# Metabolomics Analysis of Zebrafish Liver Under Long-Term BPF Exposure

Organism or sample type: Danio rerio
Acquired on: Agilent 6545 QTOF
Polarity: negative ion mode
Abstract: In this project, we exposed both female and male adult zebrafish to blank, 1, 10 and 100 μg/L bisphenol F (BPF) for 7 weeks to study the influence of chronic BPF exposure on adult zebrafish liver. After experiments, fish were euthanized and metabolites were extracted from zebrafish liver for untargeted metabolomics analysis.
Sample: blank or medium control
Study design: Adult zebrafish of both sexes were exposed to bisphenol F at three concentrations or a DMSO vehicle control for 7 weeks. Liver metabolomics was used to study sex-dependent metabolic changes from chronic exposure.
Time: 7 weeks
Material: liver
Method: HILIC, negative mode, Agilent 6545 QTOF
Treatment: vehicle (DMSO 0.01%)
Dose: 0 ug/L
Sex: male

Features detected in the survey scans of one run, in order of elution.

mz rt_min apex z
292.1 6.05 3.9e2 -
215.1 6.05 3.2e2 -
157.1 6.07 3.3e2 -
87.0 6.15 3.3e2 -
999.1 6.25 4.2e2 -
87.0 6.33 3.6e2 -
165.0 6.42 3.5e2 -
105.9 6.42 3.2e2 -
288.1 6.45 3.5e2 -
85.0 6.45 2.6e2 -
157.1 6.47 3.5e2 -
125.0 6.47 3.0e2 -
121.0 6.52 3.3e2 -
196.1 6.52 2.9e2 -
293.2 6.53 3.6e2 -
111.0 6.53 2.4e2 -
114.0 6.57 4.3e2 -
537.2 6.60 4.4e2 -
402.1 6.62 3.2e2 -
379.1 6.62 2.7e2 -
154.9 6.67 4.1e2 -
73.0 6.67 2.9e2 -
278.0 6.70 4.5e2 -
124.0 6.71 3.9e2 -
85.0 6.75 2.8e2 -
766.1 6.80 3.4e2 -
648.2 6.83 4.3e2 -
809.2 6.95 4.4e2 -
85.0 6.98 2.8e2 -
474.1 7.00 4.3e2 -
115.1 7.00 4.0e2 -
143.1 7.00 3.6e2 -
204.1 7.00 3.4e2 -
225.1 7.00 3.2e2 -
203.1 7.03 4.2e2 -
185.1 7.03 3.4e2 -
121.0 7.05 3.4e2 -
232.9 7.06 3.7e2 -
339.9 7.10 3.9e2 -
166.1 7.15 3.8e2 -
